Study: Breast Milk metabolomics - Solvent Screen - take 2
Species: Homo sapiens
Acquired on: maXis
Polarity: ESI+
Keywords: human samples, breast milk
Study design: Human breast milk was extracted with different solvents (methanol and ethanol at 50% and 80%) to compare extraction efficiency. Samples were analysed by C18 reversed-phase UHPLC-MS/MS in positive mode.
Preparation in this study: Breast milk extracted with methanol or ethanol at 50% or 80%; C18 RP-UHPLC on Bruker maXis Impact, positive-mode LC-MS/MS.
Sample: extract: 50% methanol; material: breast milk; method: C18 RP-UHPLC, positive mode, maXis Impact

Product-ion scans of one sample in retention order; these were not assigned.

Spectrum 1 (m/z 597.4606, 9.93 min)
91.096 18; 105.071 13; 108.090 14
128.083 12; 167.150 13; 177.115 15
195.099 15; 283.273 13; 312.333 16
317.217 74; 318.221 19; 319.230 15
372.240 13; 597.461 100

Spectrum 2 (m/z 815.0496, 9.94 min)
87.047 56; 117.096 17; 171.103 11
184.074 12; 200.126 36; 203.132 32
258.173 12; 261.174 25; 341.200 12
417.257 23; 533.338 13; 649.421 13
792.053 14; 815.051 100

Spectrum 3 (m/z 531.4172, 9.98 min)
105.003 38; 107.001 15; 115.074 12
159.009 12; 162.909 12; 291.219 13
317.318 12; 363.995 11; 365.113 100
366.121 23; 367.119 14; 371.199 11
398.367 11; 485.319 11

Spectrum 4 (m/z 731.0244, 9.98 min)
87.046 28; 115.078 35; 117.095 22
133.091 17; 157.126 100; 175.135 20
177.131 16; 215.165 26; 353.238 20
365.114 17; 371.254 19; 411.278 15
727.494 19; 728.473 25

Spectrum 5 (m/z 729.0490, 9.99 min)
87.048 17; 89.064 15; 99.084 23
115.076 25; 117.093 24; 122.077 15
145.087 14; 157.126 100; 197.120 24
203.129 14; 215.166 17; 233.184 26
278.228 14; 727.480 26

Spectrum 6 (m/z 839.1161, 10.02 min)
87.046 93; 99.085 17; 117.093 44
145.090 22; 175.137 48; 200.126 39
203.134 100; 229.147 18; 233.180 62
261.178 26; 262.182 18; 359.217 22
400.265 16; 475.297 26

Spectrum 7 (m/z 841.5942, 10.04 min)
87.046 100; 88.051 16; 117.093 41
145.091 19; 157.126 13; 175.138 26
200.125 33; 203.133 53; 233.181 16
258.168 21; 261.177 37; 319.218 28
341.202 17; 591.380 14

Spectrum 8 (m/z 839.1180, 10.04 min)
87.047 100; 115.077 19; 117.094 45
145.090 29; 175.135 37; 200.125 24
203.133 74; 229.150 16; 233.180 20
258.168 17; 261.176 27; 399.245 18
417.252 23; 475.294 14

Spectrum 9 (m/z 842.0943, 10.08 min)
87.046 100; 117.093 55; 175.137 17
200.124 25; 203.132 46; 206.143 13
229.146 22; 233.183 30; 258.167 18
261.177 33; 417.260 17; 475.290 15
533.334 25; 821.062 15

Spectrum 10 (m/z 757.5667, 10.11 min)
87.049 13; 115.077 24; 157.127 100
159.144 13; 233.174 21; 255.172 15
273.215 27; 282.214 13; 285.819 13
292.145 13; 365.113 16; 371.242 19
407.307 14; 417.252 18

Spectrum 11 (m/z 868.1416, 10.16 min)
87.046 100; 99.083 24; 117.093 32
145.089 44; 159.140 18; 175.139 21
200.126 37; 203.131 78; 229.145 25
233.182 22; 258.164 20; 261.174 51
319.216 19; 417.254 29

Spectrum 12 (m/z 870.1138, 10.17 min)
87.047 100; 117.094 42; 175.137 41
200.126 37; 203.132 84; 204.142 19
233.180 17; 261.181 23; 359.210 18
365.114 28; 417.256 18; 591.374 19
649.441 18; 870.117 17

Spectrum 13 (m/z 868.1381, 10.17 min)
87.047 100; 115.078 17; 117.092 71
157.128 27; 159.141 19; 175.138 48
200.126 37; 203.134 90; 229.146 25
233.180 22; 261.177 38; 319.215 25
349.263 21; 417.257 17

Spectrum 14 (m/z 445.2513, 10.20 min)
91.052 10; 137.059 11; 140.047 10
164.977 12; 180.112 11; 255.074 10
283.166 10; 285.147 12; 328.281 9
341.202 10; 399.240 32; 400.265 12
443.346 17; 445.249 100

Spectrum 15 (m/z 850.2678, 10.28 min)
223.069 29; 224.068 16; 285.016 18
297.089 16; 299.069 22; 355.078 100
356.079 31; 357.077 22; 359.036 19
371.109 43; 373.105 23; 429.102 25
430.096 18; 445.135 19

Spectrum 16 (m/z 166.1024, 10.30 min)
57.900 7; 83.063 5; 107.063 12
109.052 5; 120.084 6; 122.077 4
124.090 100; 124.900 4; 125.073 5
125.092 16; 135.093 5

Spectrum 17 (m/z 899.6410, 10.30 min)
87.047 100; 117.094 71; 131.098 28
145.088 52; 157.127 34; 175.134 47
176.143 30; 200.124 86; 203.132 78
233.179 51; 258.170 31; 261.173 43
319.217 29; 417.257 35

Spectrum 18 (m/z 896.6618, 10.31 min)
87.046 75; 115.079 20; 117.093 58
145.089 34; 175.140 54; 200.125 35
203.133 100; 204.138 19; 229.152 21
233.182 39; 261.176 22; 319.216 19
407.313 20; 559.437 21

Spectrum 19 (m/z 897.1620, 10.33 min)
87.046 92; 99.082 26; 117.093 100
145.091 47; 159.144 31; 175.136 42
200.125 30; 203.132 71; 204.137 32
229.152 27; 233.183 53; 258.174 34
261.176 40; 291.224 24

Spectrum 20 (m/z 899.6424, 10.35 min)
87.047 100; 99.085 25; 117.095 37
145.089 31; 175.137 55; 200.126 46
203.134 81; 229.152 22; 233.181 39
261.174 27; 291.222 23; 417.258 27
475.303 35; 899.643 25

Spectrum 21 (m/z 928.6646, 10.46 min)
87.047 100; 117.096 21; 118.100 17
145.090 20; 175.139 30; 200.124 33
203.134 77; 229.152 32; 233.182 21
261.179 36; 284.716 18; 291.222 15
319.219 23; 417.257 18

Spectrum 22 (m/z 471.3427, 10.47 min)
87.961 11; 88.050 14; 107.969 13
133.091 18; 161.019 13; 163.077 13
186.910 10; 222.982 11; 239.153 11
269.789 10; 300.959 13; 307.118 10
409.021 11; 471.345 100

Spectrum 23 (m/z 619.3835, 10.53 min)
269.253 12; 270.017 20; 290.928 17
335.071 18; 353.955 14; 393.984 15
457.974 13; 475.992 16; 478.003 21
522.238 17; 540.020 17; 558.036 14
573.370 18; 619.381 100

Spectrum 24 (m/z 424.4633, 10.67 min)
88.077 7; 89.064 9; 147.978 7
172.178 15; 173.180 8; 185.075 8
199.001 7; 200.211 10; 201.214 7
257.274 7; 285.307 7; 347.278 7
411.429 11; 424.463 100

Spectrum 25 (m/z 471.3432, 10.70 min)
107.974 12; 184.894 8; 200.023 9
282.992 8; 309.098 8; 328.739 11
345.018 7; 347.197 7; 382.341 7
415.439 8; 425.217 7; 425.296 7
425.336 8; 471.343 100

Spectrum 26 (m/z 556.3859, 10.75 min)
87.048 100; 89.077 62; 95.090 50
119.054 43; 133.091 47; 239.159 47
244.296 52; 270.292 67; 311.304 66
491.995 47; 509.414 44; 553.581 48
553.857 48; 554.882 44

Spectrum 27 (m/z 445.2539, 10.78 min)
107.976 17; 133.089 9; 136.958 12
281.012 11; 297.072 9; 317.012 10
334.986 10; 341.212 19; 347.008 11
399.245 23; 400.255 14; 443.310 20
443.341 19; 445.254 100

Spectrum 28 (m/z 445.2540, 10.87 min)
135.011 10; 193.114 7; 206.103 7
311.188 7; 337.056 7; 338.305 7
341.200 7; 343.212 7; 375.188 9
399.250 32; 402.016 7; 443.308 6
443.352 13; 445.256 100

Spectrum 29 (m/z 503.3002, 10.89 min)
151.154 10; 177.024 10; 185.143 9
191.172 9; 271.114 11; 298.019 11
353.243 9; 355.297 9; 399.258 15
437.206 12; 457.291 28; 501.356 18
501.397 12; 503.297 100

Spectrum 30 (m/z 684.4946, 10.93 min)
87.047 45; 117.095 41; 190.905 22
394.266 32; 417.260 23; 495.283 37
496.283 100; 533.336 30; 551.350 23
552.348 58; 553.353 33; 608.412 57
609.412 35; 664.472 26

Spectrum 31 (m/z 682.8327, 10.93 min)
87.046 27; 383.153 15; 439.219 18
495.283 100; 496.286 44; 551.348 95
552.350 49; 553.355 20; 607.411 74
608.414 43; 609.416 17; 663.477 58
664.477 32; 665.478 18

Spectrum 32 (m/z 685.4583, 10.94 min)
87.046 7; 175.137 2; 200.128 2
203.136 4; 287.195 2; 441.226 2
475.311 2; 496.291 3; 497.287 3
553.355 2; 608.415 2; 609.426 4
665.476 4; 685.457 100

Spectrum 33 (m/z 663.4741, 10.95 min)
87.050 8; 363.185 8; 383.153 12
439.217 38; 440.220 10; 495.281 100
496.286 39; 497.285 12; 551.347 61
552.348 33; 553.355 13; 607.408 41
608.412 23; 663.474 20

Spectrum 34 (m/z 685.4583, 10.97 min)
87.046 4; 117.094 2; 145.091 2
200.131 2; 203.136 3; 359.215 3
417.265 3; 496.285 3; 497.288 4
533.354 2; 553.356 5; 609.419 5
665.482 2; 685.457 100

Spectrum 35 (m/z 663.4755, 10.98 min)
87.047 7; 383.150 11; 439.219 37
440.216 10; 495.282 100; 495.340 8
496.285 33; 497.295 9; 548.758 6
551.347 51; 552.353 18; 607.410 28
608.414 17; 663.475 16

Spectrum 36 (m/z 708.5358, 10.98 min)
164.970 9; 439.216 16; 440.219 10
495.283 100; 496.285 22; 551.347 75
552.355 27; 553.352 10; 607.410 90
608.411 20; 609.425 15; 639.521 14
663.477 78; 664.479 33

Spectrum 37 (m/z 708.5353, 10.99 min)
383.154 12; 439.214 10; 495.283 75
496.286 27; 551.346 100; 552.352 14
553.351 15; 607.409 62; 608.416 36
663.474 52; 664.480 22; 665.478 10
704.992 9; 706.469 14

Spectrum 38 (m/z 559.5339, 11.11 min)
141.067 3; 141.133 3; 184.068 2
222.983 2; 311.315 3; 330.317 3
341.212 3; 383.319 2; 416.247 3
450.786 2; 515.335 5; 516.344 3
543.613 3; 559.535 100

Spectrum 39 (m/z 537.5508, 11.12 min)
281.303 19; 282.289 100; 283.292 29
284.295 7; 299.317 21; 300.319 5

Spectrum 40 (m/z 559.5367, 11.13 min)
63.033 2; 172.118 1; 183.081 1
301.058 1; 341.213 2; 358.709 2
411.355 1; 466.802 1; 515.342 2
525.547 1; 556.462 1; 557.163 1
557.983 2; 559.536 100

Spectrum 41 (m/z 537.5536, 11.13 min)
281.304 18; 282.290 100; 283.292 26
299.316 25

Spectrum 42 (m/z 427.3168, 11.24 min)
101.077 14; 166.095 13; 183.185 14
197.072 16; 217.892 10; 235.211 11
255.259 13; 269.021 11; 310.016 12
311.193 9; 369.195 10; 381.263 14
425.375 10; 427.318 100

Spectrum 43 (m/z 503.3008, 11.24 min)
97.066 10; 200.072 8; 207.175 8
237.185 8; 267.272 10; 271.164 8
283.187 7; 353.139 8; 357.197 8
399.244 11; 400.250 8; 457.298 10
458.300 8; 503.301 100

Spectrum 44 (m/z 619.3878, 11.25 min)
135.109 13; 167.119 11; 177.117 12
179.192 13; 197.066 12; 221.117 11
239.247 11; 308.055 12; 396.968 11
412.218 13; 540.021 22; 541.026 13
579.081 12; 619.393 100

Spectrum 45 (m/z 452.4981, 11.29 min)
88.078 9; 107.082 7; 200.101 8
200.209 11; 200.242 9; 201.211 7
228.242 24; 298.344 7; 360.339 9
386.992 7; 387.982 7; 404.931 8
450.207 10; 452.501 100

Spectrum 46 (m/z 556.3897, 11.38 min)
87.046 74; 89.063 64; 133.088 56
141.170 55; 222.987 65; 225.052 53
242.945 59; 259.139 53; 298.322 100
327.204 78; 356.221 56; 531.920 95
538.363 53; 553.359 63

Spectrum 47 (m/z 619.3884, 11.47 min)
173.022 12; 269.024 13; 269.080 11
270.186 10; 286.994 11; 319.084 12
337.985 12; 476.015 15; 540.022 23
553.383 11; 573.384 21; 616.598 12
617.423 16; 619.389 100

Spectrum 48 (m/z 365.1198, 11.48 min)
95.085 9; 109.103 8; 113.101 9
157.057 7; 185.052 8; 195.091 7
198.992 7; 223.112 9; 235.141 9
252.118 7; 305.144 8; 321.180 7
362.197 8; 365.118 100

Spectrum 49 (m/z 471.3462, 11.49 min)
104.994 10; 115.969 10; 138.909 10
141.172 11; 191.008 11; 232.079 10
269.012 12; 309.177 11; 330.383 11
360.338 11; 379.317 13; 402.964 11
468.526 9; 471.349 100

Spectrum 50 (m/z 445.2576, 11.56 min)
127.116 12; 167.074 16; 236.999 14
247.100 12; 249.082 12; 279.016 13
280.016 13; 341.206 14; 360.977 13
385.001 13; 399.246 61; 400.249 26
443.370 17; 445.256 100

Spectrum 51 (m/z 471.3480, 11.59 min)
79.079 6; 133.982 9; 272.302 6
289.804 6; 341.986 7; 355.214 6
389.982 7; 405.199 7; 405.992 6
441.856 6; 467.534 6; 469.186 7
469.322 6; 471.347 100

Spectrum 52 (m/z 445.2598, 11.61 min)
96.996 13; 170.977 13; 193.015 10
283.170 10; 335.041 11; 341.213 12
353.247 11; 377.947 10; 399.201 10
399.257 24; 400.249 29; 443.314 28
443.352 19; 445.258 100

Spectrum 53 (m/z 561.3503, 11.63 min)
158.970 12; 163.003 12; 183.071 11
212.928 11; 225.012 11; 280.284 13
458.300 11; 478.122 10; 495.013 13
515.337 25; 559.253 10; 559.405 47
559.539 100; 561.348 64

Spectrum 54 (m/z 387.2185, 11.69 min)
93.074 12; 117.963 9; 132.999 10
133.983 11; 155.015 11; 174.999 11
176.977 10; 197.147 9; 237.166 9
237.957 10; 341.208 36; 342.213 16
385.275 40; 387.217 100

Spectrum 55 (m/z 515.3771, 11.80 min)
101.895 9; 136.128 8; 170.927 10
279.169 10; 345.207 8; 389.218 7
427.225 7; 431.241 8; 467.273 8
469.328 9; 471.278 8; 472.405 10
510.870 8; 515.374 100

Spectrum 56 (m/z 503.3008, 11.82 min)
117.967 10; 167.130 10; 261.083 8
284.827 10; 327.157 8; 331.186 9
359.215 10; 365.115 14; 395.379 10
411.278 8; 457.293 34; 458.292 17
459.298 9; 503.302 100

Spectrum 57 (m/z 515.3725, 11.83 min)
208.027 9; 209.020 9; 213.891 11
267.153 10; 283.038 10; 284.270 9
342.188 11; 371.254 10; 418.162 9
466.481 9; 469.337 27; 470.336 16
473.281 11; 515.372 100

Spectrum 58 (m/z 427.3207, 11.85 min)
115.974 9; 135.095 8; 135.121 12
174.152 11; 189.060 9; 196.028 11
215.190 9; 228.096 8; 246.975 7
251.141 8; 285.079 7; 370.298 8
385.008 8; 427.320 100

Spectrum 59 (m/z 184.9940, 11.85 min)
93.063 13; 98.964 49; 106.072 12
114.958 32; 115.976 14; 116.957 19
116.976 100; 118.974 34; 122.939 14
126.974 31; 128.973 13; 130.957 16
148.969 32; 158.969 12

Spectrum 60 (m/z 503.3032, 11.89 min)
119.014 9; 162.991 12; 193.988 13
195.050 9; 197.006 9; 267.050 8
365.119 38; 399.257 10; 416.161 9
457.295 38; 458.296 12; 501.353 19
501.402 11; 503.304 100

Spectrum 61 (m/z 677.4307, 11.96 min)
108.090 14; 271.129 10; 288.118 10
368.861 10; 463.982 11; 509.275 10
551.339 14; 626.990 10; 631.420 11
633.422 10; 648.335 10; 658.228 10
675.474 18; 677.433 100

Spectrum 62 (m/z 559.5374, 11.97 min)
87.049 14; 119.968 11; 158.967 12
197.031 11; 211.003 13; 261.224 14
312.300 12; 348.242 13; 430.670 12
512.402 13; 515.169 12; 515.338 17
557.738 13; 559.538 100

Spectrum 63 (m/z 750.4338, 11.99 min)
87.056 7; 165.144 8; 175.142 11
191.991 7; 269.247 6; 374.922 7
445.021 7; 518.260 7; 709.408 100
710.411 51; 711.404 58; 712.408 24
713.866 7; 747.514 12

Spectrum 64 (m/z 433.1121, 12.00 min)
119.087 10; 120.062 9; 135.088 9
147.019 9; 172.999 12; 177.020 22
205.036 12; 217.020 11; 245.973 10
268.282 10; 297.010 9; 328.922 12
365.121 100; 431.286 13

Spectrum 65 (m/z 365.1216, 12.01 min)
62.991 7; 86.977 6; 100.988 10
184.885 6; 185.053 6; 232.068 6
303.241 6; 305.094 7; 339.180 7
347.104 10; 350.294 7; 363.164 6
363.191 7; 365.120 100

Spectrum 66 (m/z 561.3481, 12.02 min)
87.990 12; 88.053 13; 181.064 13
213.027 12; 222.982 12; 282.295 21
310.331 14; 441.031 12; 513.363 12
515.333 21; 517.350 13; 559.406 82
559.539 73; 561.351 100

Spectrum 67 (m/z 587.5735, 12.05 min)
50.045 3; 119.960 3; 162.912 3
213.163 4; 243.300 4; 272.999 4
284.979 3; 341.013 3; 383.295 3
400.118 3; 422.260 4; 437.210 4
443.167 3; 587.574 100

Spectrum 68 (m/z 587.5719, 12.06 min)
115.972 3; 127.022 2; 148.985 2
177.018 2; 184.993 2; 220.986 2
251.063 2; 283.296 2; 310.014 2
354.656 3; 359.894 3; 360.207 2
575.575 2; 587.573 100

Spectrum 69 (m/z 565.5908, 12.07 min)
115.965 4; 188.910 7; 281.306 25
282.293 100; 283.294 30; 299.320 28
300.322 5; 309.339 17; 310.324 85
311.327 29; 312.332 6; 327.351 27
328.354 6; 565.588 10

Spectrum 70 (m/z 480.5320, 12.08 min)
107.093 12; 158.164 10; 219.899 10
228.241 10; 228.264 13; 233.903 9
312.332 10; 326.149 11; 413.017 9
420.504 9; 434.322 10; 438.470 10
478.280 11; 480.536 100

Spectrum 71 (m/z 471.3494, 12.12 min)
123.089 13; 161.984 8; 204.177 9
223.849 11; 262.917 9; 331.067 10
333.259 9; 359.890 8; 365.140 10
365.242 9; 369.151 9; 379.319 9
404.975 10; 471.345 100

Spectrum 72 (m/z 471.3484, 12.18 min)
117.965 9; 119.957 7; 123.135 9
142.176 6; 184.896 6; 196.967 7
287.059 6; 303.160 7; 338.883 7
343.126 7; 365.117 10; 379.323 7
469.405 8; 471.348 100

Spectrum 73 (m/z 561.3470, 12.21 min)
281.309 19; 282.292 42; 283.297 12
299.314 28; 310.322 44; 327.352 18
457.294 15; 515.339 11; 516.345 17
536.379 14; 559.407 79; 559.470 14
559.538 54; 561.349 100

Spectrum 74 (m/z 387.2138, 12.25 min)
97.049 11; 132.989 8; 143.009 13
283.162 19; 295.195 8; 296.338 9
299.158 9; 312.700 8; 319.110 14
323.974 11; 341.209 81; 385.222 11
385.275 53; 387.213 100

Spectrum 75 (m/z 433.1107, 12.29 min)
107.091 12; 115.967 11; 117.075 10
136.089 11; 205.068 10; 230.242 12
267.053 12; 281.065 12; 365.120 100
365.169 17; 366.122 40; 430.299 17
430.329 11; 430.444 11

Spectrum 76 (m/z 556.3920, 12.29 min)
87.050 75; 89.062 100; 132.996 52
133.093 96; 139.057 53; 148.990 56
177.023 50; 177.128 96; 213.026 90
233.092 64; 283.186 53; 309.210 50
365.115 77; 511.980 54

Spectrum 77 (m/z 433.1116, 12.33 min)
119.088 8; 127.956 9; 132.991 10
135.089 9; 151.041 10; 184.899 8
196.026 9; 231.109 8; 267.054 14
287.003 17; 287.168 8; 365.122 100
366.123 13; 431.297 8

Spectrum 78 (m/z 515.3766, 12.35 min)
115.966 11; 178.907 10; 245.034 8
256.276 8; 293.189 10; 307.824 8
365.129 9; 373.209 8; 411.286 8
413.264 8; 469.334 15; 472.000 8
477.884 14; 515.380 100

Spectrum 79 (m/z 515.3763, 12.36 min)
109.131 7; 115.965 7; 133.090 7
159.072 8; 177.022 10; 240.982 8
256.279 8; 257.287 7; 278.120 8
281.019 9; 304.973 7; 365.118 9
403.121 7; 515.377 100

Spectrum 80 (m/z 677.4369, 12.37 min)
99.083 13; 115.972 12; 157.130 11
284.824 12; 321.166 14; 374.310 14
375.172 12; 507.411 15; 528.224 12
551.423 11; 557.739 13; 612.008 12
653.498 15; 677.432 100

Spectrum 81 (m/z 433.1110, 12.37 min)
95.097 8; 107.097 7; 119.090 8
135.086 8; 167.115 8; 177.019 14
185.055 7; 227.145 8; 347.108 8
365.119 100; 366.128 24; 367.119 15
430.292 13; 431.257 8

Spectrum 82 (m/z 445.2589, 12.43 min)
172.984 10; 218.992 10; 226.986 11
268.097 11; 269.052 12; 275.046 11
342.210 9; 397.818 11; 399.252 59
399.331 10; 441.527 10; 443.321 25
443.377 10; 445.261 100

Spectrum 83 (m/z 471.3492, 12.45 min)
87.051 8; 115.963 7; 129.006 9
132.992 7; 157.001 8; 167.041 10
170.969 9; 296.130 7; 299.035 7
353.385 10; 429.295 9; 445.383 9
469.454 8; 471.350 100

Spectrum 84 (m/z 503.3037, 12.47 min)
135.978 7; 233.053 8; 267.047 7
299.132 7; 354.994 8; 365.121 43
366.127 9; 399.259 8; 410.226 8
411.294 8; 437.205 7; 457.297 32
458.306 8; 503.303 100

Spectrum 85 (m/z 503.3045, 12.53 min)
115.975 10; 184.905 8; 189.001 10
197.127 9; 365.123 32; 399.254 16
399.336 9; 457.299 25; 458.017 9
458.301 11; 501.296 9; 501.326 8
501.365 17; 503.303 100

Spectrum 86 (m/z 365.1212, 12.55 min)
115.970 5; 115.989 6; 116.965 6
122.935 5; 128.956 6; 147.120 6
174.998 6; 185.045 7; 201.169 6
233.029 6; 265.334 6; 307.071 5
347.106 9; 365.123 100

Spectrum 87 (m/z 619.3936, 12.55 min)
271.179 10; 300.102 10; 335.219 11
365.123 15; 373.043 14; 383.026 10
383.174 12; 387.029 12; 422.774 12
573.400 19; 573.440 10; 616.611 10
617.429 23; 619.391 100

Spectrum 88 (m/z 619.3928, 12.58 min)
173.010 10; 181.980 10; 244.094 10
275.065 10; 283.022 10; 365.116 11
367.120 9; 384.997 10; 411.023 9
540.016 10; 573.374 26; 574.386 14
617.435 18; 619.393 100

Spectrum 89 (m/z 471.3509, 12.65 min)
79.896 12; 90.980 14; 115.964 10
117.963 15; 132.993 9; 133.096 9
170.063 11; 173.126 10; 216.029 9
245.090 10; 251.007 13; 271.176 10
469.401 18; 471.349 100

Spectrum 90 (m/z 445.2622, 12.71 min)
89.064 7; 109.108 9; 148.971 10
217.088 8; 219.123 7; 226.964 7
269.161 7; 279.013 10; 281.017 7
341.201 7; 399.254 34; 400.252 13
443.315 12; 445.263 100

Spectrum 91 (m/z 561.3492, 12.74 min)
115.967 18; 242.137 11; 256.977 10
257.050 10; 306.693 11; 319.042 10
323.060 10; 365.121 18; 469.360 12
515.343 18; 557.438 10; 559.409 79
559.547 59; 561.351 100
